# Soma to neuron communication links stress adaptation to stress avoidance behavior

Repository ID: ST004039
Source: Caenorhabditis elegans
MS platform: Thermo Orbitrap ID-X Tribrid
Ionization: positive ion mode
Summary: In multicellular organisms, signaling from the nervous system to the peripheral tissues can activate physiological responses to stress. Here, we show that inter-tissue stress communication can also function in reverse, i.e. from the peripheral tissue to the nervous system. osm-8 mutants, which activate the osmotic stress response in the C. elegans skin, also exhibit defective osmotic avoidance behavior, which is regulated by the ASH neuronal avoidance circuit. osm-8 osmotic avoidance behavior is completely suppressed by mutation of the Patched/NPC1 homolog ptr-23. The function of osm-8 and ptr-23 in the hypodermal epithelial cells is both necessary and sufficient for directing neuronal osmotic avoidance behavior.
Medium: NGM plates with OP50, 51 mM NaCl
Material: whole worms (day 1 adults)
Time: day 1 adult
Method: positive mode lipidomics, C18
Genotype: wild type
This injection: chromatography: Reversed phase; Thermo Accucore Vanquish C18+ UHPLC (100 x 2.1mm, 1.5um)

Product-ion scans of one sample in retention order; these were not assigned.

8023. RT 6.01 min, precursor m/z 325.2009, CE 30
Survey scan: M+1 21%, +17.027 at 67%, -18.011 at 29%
80.055 : 78
87.294 : 73
91.415 : 79
102.059 : 100
219.719 : 81

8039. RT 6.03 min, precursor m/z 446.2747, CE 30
66.252 : 36
88.112 : 100
100.573 : 35
102.128 : 39
120.781 : 34
205.134 : 31

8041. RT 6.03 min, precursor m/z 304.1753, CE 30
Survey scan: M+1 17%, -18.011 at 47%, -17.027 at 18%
62.846 : 100
78.142 : 92
102.891 : 92

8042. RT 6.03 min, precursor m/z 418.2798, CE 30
50.008 : 43
59.060 : 48
88.112 : 100
236.865 : 39

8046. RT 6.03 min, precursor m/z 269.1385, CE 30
51.889 : 93
61.284 : 93
65.297 : 100
66.074 : 84
99.863 : 94
216.804 : 91

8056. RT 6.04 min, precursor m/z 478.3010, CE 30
71.619 : 18
88.112 : 100
95.086 : 19
207.451 : 18
269.168 : 16
319.565 : 16

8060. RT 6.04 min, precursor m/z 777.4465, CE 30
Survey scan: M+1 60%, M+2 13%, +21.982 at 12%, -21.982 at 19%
95.979 : 40
134.982 : 55
184.075 : 89
257.192 : 41
665.440 : 38
667.464 : 100
711.559 : 41

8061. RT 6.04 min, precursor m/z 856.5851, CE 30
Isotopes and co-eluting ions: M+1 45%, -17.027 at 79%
102.128 : 100
109.433 : 26
109.560 : 23
153.756 : 27
184.074 : 85
208.296 : 22
218.620 : 24
235.538 : 25
334.836 : 26
490.602 : 25

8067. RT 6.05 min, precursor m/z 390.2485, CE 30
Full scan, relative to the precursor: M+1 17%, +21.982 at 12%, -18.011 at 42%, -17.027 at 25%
56.055 : 11
71.085 : 12
88.112 : 23
149.023 : 100

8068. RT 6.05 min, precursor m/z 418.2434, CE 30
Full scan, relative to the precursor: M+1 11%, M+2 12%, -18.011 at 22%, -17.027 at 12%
88.112 : 100
123.119 : 55
169.086 : 56
340.902 : 49

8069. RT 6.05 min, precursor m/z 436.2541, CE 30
90.988 : 18
97.065 : 21
149.022 : 100
167.034 : 28

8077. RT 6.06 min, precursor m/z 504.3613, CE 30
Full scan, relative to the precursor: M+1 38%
59.061 : 40
88.112 : 84
165.073 : 38
201.056 : 33
206.118 : 35
347.176 : 100
403.238 : 59

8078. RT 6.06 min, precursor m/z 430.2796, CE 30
88.112 : 100
111.926 : 50
118.102 : 48
139.018 : 53
302.961 : 54
304.001 : 63

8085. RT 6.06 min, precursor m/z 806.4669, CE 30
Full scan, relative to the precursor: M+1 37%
123.117 : 8
166.159 : 8
184.073 : 100
185.076 : 11
186.078 : 11
217.943 : 7
768.491 : 20
770.499 : 21

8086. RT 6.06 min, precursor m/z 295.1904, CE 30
84.024 : 84
110.528 : 81
123.080 : 100

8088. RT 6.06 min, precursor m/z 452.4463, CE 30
52.974 : 73
89.016 : 70
89.060 : 100
150.971 : 82
167.956 : 80
439.273 : 70
452.446 : 96

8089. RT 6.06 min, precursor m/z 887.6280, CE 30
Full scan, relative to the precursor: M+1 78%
184.073 : 100
332.652 : 19

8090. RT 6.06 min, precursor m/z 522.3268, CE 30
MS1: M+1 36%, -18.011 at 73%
88.112 : 100
93.113 : 61
262.897 : 60
438.123 : 65

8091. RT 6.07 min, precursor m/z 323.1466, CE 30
65.191 : 80
79.087 : 88
83.680 : 100
124.822 : 89
135.600 : 94
140.937 : 91
142.699 : 99
161.672 : 86
310.204 : 95

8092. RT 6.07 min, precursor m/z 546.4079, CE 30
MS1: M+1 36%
76.303 : 9
88.112 : 100
116.899 : 9
406.457 : 11

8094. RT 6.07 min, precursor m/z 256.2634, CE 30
52.817 : 19
53.640 : 21
61.189 : 20
73.483 : 17
197.541 : 20
256.262 : 100

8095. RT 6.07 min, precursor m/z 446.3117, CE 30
65.956 : 26
88.112 : 100
256.789 : 29
296.224 : 29
416.783 : 30
429.328 : 26

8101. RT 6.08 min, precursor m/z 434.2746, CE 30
57.983 : 64
88.112 : 100
191.186 : 61
330.168 : 69

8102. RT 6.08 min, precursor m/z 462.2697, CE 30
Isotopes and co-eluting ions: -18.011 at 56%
88.112 : 100
94.930 : 79
131.217 : 60
160.510 : 58
277.377 : 60

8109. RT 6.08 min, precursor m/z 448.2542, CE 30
69.453 : 37
75.142 : 32
88.112 : 100
119.368 : 30
309.155 : 36
434.502 : 33

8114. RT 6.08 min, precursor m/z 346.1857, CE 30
77.884 : 74
142.042 : 85
142.506 : 80
241.430 : 100
268.733 : 77

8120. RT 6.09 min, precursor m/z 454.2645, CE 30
54.346 : 73
58.390 : 100
63.710 : 78
64.847 : 81
71.999 : 76
78.358 : 68
84.522 : 78
100.727 : 80
127.257 : 66
172.784 : 64
205.986 : 78
344.076 : 74

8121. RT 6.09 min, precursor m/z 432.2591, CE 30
58.516 : 36
66.322 : 38
66.548 : 35
78.911 : 33
88.112 : 100

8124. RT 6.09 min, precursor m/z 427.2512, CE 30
58.088 : 27
64.015 : 27
92.065 : 28
345.952 : 27
427.252 : 100

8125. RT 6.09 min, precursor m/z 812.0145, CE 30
86.096 : 5
125.000 : 3
184.073 : 100
639.441 : 2

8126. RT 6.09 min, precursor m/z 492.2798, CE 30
59.060 : 100
90.774 : 71
186.140 : 58
204.559 : 73
435.522 : 66

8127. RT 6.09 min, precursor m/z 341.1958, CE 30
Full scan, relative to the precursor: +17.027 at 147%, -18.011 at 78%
76.066 : 90
167.143 : 85
203.014 : 80
265.292 : 100

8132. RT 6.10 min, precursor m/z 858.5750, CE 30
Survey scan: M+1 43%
184.073 : 100
800.523 : 3

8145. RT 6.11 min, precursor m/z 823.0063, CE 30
86.096 : 25
91.054 : 3
93.070 : 2
95.085 : 2
119.085 : 4
133.101 : 2
146.982 : 70
184.073 : 29
333.242 : 3
461.207 : 3
487.220 : 4
617.456 : 7
618.460 : 3
639.438 : 100
640.441 : 48
763.431 : 20
764.435 : 10

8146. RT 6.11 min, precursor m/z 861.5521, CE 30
123.117 : 61
152.836 : 16
166.159 : 50
184.073 : 100
184.169 : 30
202.108 : 72
216.123 : 76
284.186 : 27
285.182 : 58
325.724 : 26
366.086 : 18
367.258 : 32
485.288 : 28
667.018 : 19
861.548 : 26

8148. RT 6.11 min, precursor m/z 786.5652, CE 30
184.073 : 100
185.077 : 4
452.964 : 3
491.688 : 3
547.921 : 3

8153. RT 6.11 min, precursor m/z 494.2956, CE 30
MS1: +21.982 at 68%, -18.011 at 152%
55.205 : 89
60.668 : 100
158.479 : 97
171.578 : 96

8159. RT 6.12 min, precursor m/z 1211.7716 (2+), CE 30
184.073 : 100
186.513 : 12
285.104 : 12
316.928 : 10
378.704 : 10
524.314 : 23
639.439 : 25
640.444 : 18
763.425 : 24
800.515 : 17
823.491 : 13
1205.979 : 12

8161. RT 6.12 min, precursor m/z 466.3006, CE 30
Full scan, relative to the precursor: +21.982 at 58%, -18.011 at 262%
52.544 : 95
59.274 : 94
59.481 : 100
119.550 : 90
213.576 : 89
405.392 : 90

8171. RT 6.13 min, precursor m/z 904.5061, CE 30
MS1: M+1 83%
146.982 : 48
245.007 : 12
565.150 : 13
639.438 : 100
640.448 : 15
763.436 : 34
822.501 : 27

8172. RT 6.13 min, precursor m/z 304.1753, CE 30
114.765 : 100

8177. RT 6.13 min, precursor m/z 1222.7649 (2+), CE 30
196.123 : 8
639.439 : 100
640.438 : 42
763.428 : 41
764.442 : 19
822.508 : 52
823.508 : 18
1216.578 : 10
2082.809 : 12

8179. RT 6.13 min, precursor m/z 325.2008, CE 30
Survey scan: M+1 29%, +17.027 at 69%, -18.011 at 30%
56.673 : 91
60.217 : 70
80.265 : 97
123.080 : 86
138.681 : 79
139.934 : 81
145.346 : 100
262.137 : 92

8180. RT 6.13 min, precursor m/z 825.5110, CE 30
125.000 : 3
146.982 : 7
184.073 : 100
185.077 : 10
640.446 : 2
641.444 : 5
642.448 : 7
766.453 : 3

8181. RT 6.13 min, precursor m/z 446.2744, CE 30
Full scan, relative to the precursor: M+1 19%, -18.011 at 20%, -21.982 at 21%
82.873 : 37
88.112 : 100
305.706 : 36
337.254 : 47
405.688 : 39

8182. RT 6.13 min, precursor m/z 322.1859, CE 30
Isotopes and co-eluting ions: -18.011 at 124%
55.363 : 100
58.217 : 95
119.439 : 95

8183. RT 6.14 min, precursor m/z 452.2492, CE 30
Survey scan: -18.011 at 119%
51.059 : 64
51.249 : 66
53.878 : 61
79.737 : 59
79.743 : 61
133.086 : 100
434.467 : 61

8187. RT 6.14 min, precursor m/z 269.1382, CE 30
56.826 : 83
61.055 : 82
65.015 : 100
66.265 : 96
77.778 : 87
164.493 : 81
188.686 : 96

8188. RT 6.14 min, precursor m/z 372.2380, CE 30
60.062 : 31
88.112 : 100
169.085 : 44
207.803 : 36

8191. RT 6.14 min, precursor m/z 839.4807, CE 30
162.956 : 5
184.073 : 100
185.077 : 11
441.022 : 3

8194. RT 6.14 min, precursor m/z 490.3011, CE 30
54.291 : 24
58.787 : 30
88.112 : 100
132.561 : 27
